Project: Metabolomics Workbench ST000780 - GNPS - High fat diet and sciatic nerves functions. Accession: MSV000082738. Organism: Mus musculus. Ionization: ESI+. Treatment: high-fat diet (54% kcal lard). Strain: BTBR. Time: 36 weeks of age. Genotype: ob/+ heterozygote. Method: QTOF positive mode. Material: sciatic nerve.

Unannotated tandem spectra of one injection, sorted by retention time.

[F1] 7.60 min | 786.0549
(124.999,2)
(184.074,100)
(264.269,3)
(588.576,5)
(603.583,2)
(604.600,3)
(605.607,22)
(606.577,5)
(622.609,4)
(623.615,24)
(760.584,2)
(761.637,4)
(767.637,15)
(768.630,15)
(783.646,4)

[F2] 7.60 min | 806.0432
(124.997,3)
(184.074,100)
(185.076,4)
(264.269,2)
(310.329,3)
(392.299,6)
(393.295,11)
(413.300,18)
(414.309,22)
(590.583,2)
(608.583,4)
(608.604,2)
(620.605,23)
(626.603,4)
(638.616,4)
(664.560,4)
(664.589,3)
(665.568,6)
(747.598,29)
(747.628,12)
(770.644,10)
(787.604,3)
(787.656,2)
(788.609,7)
(788.639,7)
(788.671,10)
(790.616,3)
(799.694,3)
(803.024,4)

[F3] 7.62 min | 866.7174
(59.063,2)
(184.075,1)
(262.051,3)
(262.255,1)
(264.266,1)
(610.593,2)
(628.600,8)
(646.615,1)
(681.571,1)
(784.601,1)
(790.654,16)
(808.669,5)
(830.645,1)
(866.718,100)

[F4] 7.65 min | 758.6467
(184.074,8)
(266.285,2)
(284.295,6)
(302.306,3)
(312.327,3)
(560.574,3)
(578.586,67)
(596.597,100)
(740.636,2)
(758.641,58)

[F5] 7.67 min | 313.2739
(57.073,6)
(67.055,1)
(71.089,4)
(81.073,2)
(83.088,2)
(85.099,1)
(91.056,11)
(98.975,1)
(118.083,1)
(149.023,23)
(205.088,8)
(223.109,1)
(239.240,1)
(257.241,3)
(278.212,5)
(296.237,2)
(313.273,100)

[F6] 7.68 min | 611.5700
(263.236,3)
(264.240,3)
(311.258,5)
(312.262,6)
(313.274,32)
(314.278,32)
(337.274,27)
(338.278,33)
(339.289,7)
(340.293,8)
(575.501,2)
(576.505,100)
(594.516,8)

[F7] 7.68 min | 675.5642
(59.063,21)
(59.076,6)
(151.149,2)
(265.252,7)
(675.562,100)

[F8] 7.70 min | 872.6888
(184.074,7)
(687.626,100)
(814.630,36)

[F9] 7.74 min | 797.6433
(262.253,4)
(263.256,3)
(264.268,11)
(265.272,7)
(598.590,2)
(599.590,10)
(601.615,2)
(616.600,7)
(617.604,38)
(635.617,5)
(656.573,3)
(779.656,100)

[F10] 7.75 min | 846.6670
(184.073,12)
(649.625,3)
(661.611,69)
(667.642,6)
(788.614,100)
(811.667,8)
(829.688,9)

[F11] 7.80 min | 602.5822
(247.245,1)
(264.268,44)
(356.356,2)
(602.585,100)

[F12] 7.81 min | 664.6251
(252.267,6)
(264.268,32)
(282.278,4)
(552.336,5)
(616.601,9)
(628.597,26)
(629.544,2)
(646.546,2)
(646.608,100)
(647.568,3)
(664.623,15)

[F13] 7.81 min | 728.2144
(135.121,2)
(247.244,3)
(264.274,5)
(305.283,4)
(338.210,3)
(339.289,100)
(390.277,70)
(462.294,9)
(464.310,5)
(548.532,2)
(587.534,45)
(710.567,12)

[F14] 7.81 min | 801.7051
(184.073,3)
(252.268,5)
(253.272,3)
(264.268,20)
(265.272,15)
(282.279,3)
(283.282,2)
(356.352,3)
(357.356,3)
(590.586,4)
(591.589,16)
(602.586,17)
(603.587,59)
(604.602,2)
(605.605,12)
(620.597,19)
(621.598,79)
(639.611,9)
(781.142,2)
(782.648,3)
(783.649,100)

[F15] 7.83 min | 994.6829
(116.968,3)
(184.070,2)
(195.035,39)
(602.581,5)
(620.598,7)
(730.576,2)
(782.652,17)
(799.672,2)
(800.666,14)
(994.688,100)

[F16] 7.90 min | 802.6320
(184.074,9)
(264.268,3)
(265.271,2)
(266.282,2)
(284.295,3)
(356.352,3)
(604.597,10)
(605.603,6)
(622.610,69)
(640.620,100)
(767.655,16)
(784.654,19)
(785.665,12)

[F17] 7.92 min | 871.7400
(184.073,19)
(264.269,3)
(604.601,5)
(766.652,13)
(784.661,7)
(795.679,6)
(813.681,100)
(871.737,53)

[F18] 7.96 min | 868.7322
(59.063,5)
(264.269,5)
(612.606,5)
(630.618,18)
(648.627,3)
(792.670,39)
(810.680,11)
(865.949,1)
(868.731,100)

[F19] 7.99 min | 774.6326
(184.074,23)
(633.580,68)
(774.625,100)

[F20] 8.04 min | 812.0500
(262.253,15)
(263.256,10)
(264.268,13)
(265.271,8)
(601.608,3)
(612.604,3)
(613.610,19)
(615.624,4)
(630.617,9)
(631.620,57)
(632.627,3)
(649.631,7)
(650.642,2)
(793.671,100)
(794.674,5)

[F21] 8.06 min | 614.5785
(313.274,14)
(314.278,24)
(315.280,15)
(339.289,11)
(340.292,24)
(341.295,21)
(577.519,2)
(578.520,4)
(579.525,100)
(597.535,8)

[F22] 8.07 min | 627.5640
(59.063,100)
(99.083,7)
(239.234,4)
(287.238,17)
(341.308,47)
(353.268,25)
(353.280,9)
(354.271,42)
(355.157,9)
(355.287,51)
(355.301,8)
(356.287,59)
(361.278,24)
(372.112,13)
(382.299,10)
(451.403,7)
(522.468,27)
(550.485,43)
(609.597,6)
(609.631,84)
(609.656,37)
(610.504,12)

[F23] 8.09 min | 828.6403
(184.074,6)
(262.254,4)
(264.268,2)
(613.612,4)
(630.615,10)
(631.620,14)
(648.628,68)
(649.630,3)
(666.639,100)
(792.668,2)
(793.674,42)
(810.674,8)
(811.684,32)

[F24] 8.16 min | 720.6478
(55.058,1)
(59.062,5)
(60.066,1)
(83.086,4)
(100.114,30)
(184.073,16)
(186.080,1)
(265.250,1)
(296.295,1)
(319.194,2)
(320.199,2)
(322.221,2)
(341.310,3)
(579.530,21)
(603.596,2)
(605.554,24)
(660.503,1)
(662.609,2)
(703.535,1)
(720.647,100)

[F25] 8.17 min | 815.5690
(86.098,2)
(125.000,5)
(184.074,100)
(185.076,9)
(186.078,3)
(195.036,5)
(264.268,7)
(600.607,5)
(617.604,6)
(618.617,16)
(635.615,8)
(636.627,2)
(653.649,3)
(780.670,40)
(797.670,24)
(798.680,24)
(813.078,10)

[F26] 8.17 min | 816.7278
(86.098,3)
(125.000,7)
(184.074,100)
(185.076,17)
(195.036,2)
(264.269,2)
(284.295,2)
(552.402,3)
(618.615,6)
(619.621,7)
(636.627,45)
(654.638,70)
(781.673,21)
(798.673,8)
(799.683,13)
(814.038,13)

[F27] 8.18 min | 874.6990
(184.074,9)
(689.640,100)
(816.644,75)

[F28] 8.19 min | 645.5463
(133.103,1)
(135.121,1)
(145.103,1)
(147.117,1)
(171.121,1)
(175.148,1)
(185.135,1)
(189.165,1)
(199.148,1)
(203.180,2)
(243.213,1)
(245.229,1)
(259.245,1)
(264.270,1)
(265.269,1)
(269.228,5)
(287.238,16)
(341.305,19)
(361.271,5)
(362.278,1)
(615.614,1)
(627.528,4)
(628.526,1)
(643.507,1)
(645.540,100)

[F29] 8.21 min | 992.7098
(116.969,2)
(184.072,1)
(195.036,29)
(264.270,3)
(600.602,4)
(618.616,15)
(636.638,3)
(780.672,39)
(798.677,18)
(812.690,1)
(842.616,1)
(842.652,2)
(975.743,2)
(992.703,100)

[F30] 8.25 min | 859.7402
(184.072,24)
(252.268,9)
(264.268,12)
(282.278,6)
(366.372,3)
(378.370,2)
(384.382,7)
(618.616,22)
(630.612,30)
(632.632,17)
(639.635,2)
(648.624,29)
(662.643,9)
(680.658,18)
(760.590,4)
(783.674,8)
(801.683,100)
(810.676,25)
(824.680,3)
(842.703,15)

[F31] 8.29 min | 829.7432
(252.269,7)
(253.272,4)
(264.268,18)
(265.271,14)
(282.279,5)
(283.283,3)
(384.383,5)
(385.387,5)
(618.617,6)
(619.619,22)
(630.616,24)
(631.617,59)
(632.638,4)
(633.635,18)
(648.627,30)
(649.627,91)
(666.638,3)
(667.641,13)
(809.078,4)
(810.680,5)
(811.678,100)
(812.881,3)
(813.306,3)
(813.549,7)
(813.983,3)

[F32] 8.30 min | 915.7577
(264.269,7)
(618.617,3)
(630.617,26)
(632.627,2)
(648.627,35)
(666.637,4)
(810.678,100)
(816.650,14)
(828.688,29)
(915.757,56)

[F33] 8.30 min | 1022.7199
(116.968,2)
(195.036,43)
(630.618,4)
(648.629,7)
(666.638,1)
(810.680,24)
(828.694,7)
(1022.720,100)

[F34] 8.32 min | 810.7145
(252.269,8)
(264.269,38)
(282.280,5)
(366.373,2)
(384.384,6)
(618.616,18)
(630.616,100)
(632.633,22)
(648.628,42)
(792.669,10)
(808.074,5)

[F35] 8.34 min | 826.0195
(262.254,13)
(263.256,8)
(264.267,3)
(627.626,12)
(629.642,2)
(644.633,6)
(645.636,40)
(663.648,5)
(766.600,3)
(807.689,100)

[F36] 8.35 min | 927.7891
(184.073,5)
(264.269,6)
(448.348,4)
(449.349,4)
(508.364,7)
(509.370,7)
(618.618,4)
(630.618,23)
(632.632,3)
(648.627,35)
(666.639,4)
(794.687,2)
(810.680,100)
(828.689,21)
(867.640,9)
(868.677,4)
(869.680,66)
(927.789,82)

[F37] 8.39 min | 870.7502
(59.063,9)
(184.073,3)
(264.268,9)
(614.620,9)
(632.630,36)
(650.639,6)
(794.682,75)
(812.693,22)
(867.948,4)
(870.740,100)

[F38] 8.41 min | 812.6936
(252.269,7)
(264.268,23)
(282.279,8)
(368.388,5)
(444.331,3)
(602.621,12)
(614.618,40)
(616.635,13)
(630.608,2)
(632.628,80)
(634.279,3)
(650.639,16)
(792.138,4)
(794.678,100)
(795.869,5)
(795.899,2)
(796.288,5)
(796.529,9)
(796.747,7)
(796.959,6)
(810.088,2)
(812.689,16)

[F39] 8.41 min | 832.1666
(184.074,12)
(185.077,2)
(264.268,5)
(266.282,3)
(284.295,3)
(614.621,4)
(616.630,4)
(632.625,6)
(633.635,8)
(634.639,6)
(650.641,13)
(651.645,85)
(652.650,10)
(668.652,18)
(669.657,100)
(670.661,13)
(794.681,4)
(796.688,19)
(813.688,4)
(814.700,12)
(832.171,28)

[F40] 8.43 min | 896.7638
(59.063,2)
(184.075,5)
(185.077,1)
(208.001,2)
(264.270,2)
(278.286,1)
(579.542,1)
(640.623,1)
(640.650,1)
(642.661,1)
(644.613,1)
(658.645,6)
(662.639,1)
(676.670,1)
(689.644,1)
(711.602,1)
(711.629,4)
(795.681,1)
(809.643,1)
(820.705,13)
(836.670,4)
(838.652,1)
(838.717,3)
(842.629,1)
(842.674,1)
(896.762,100)
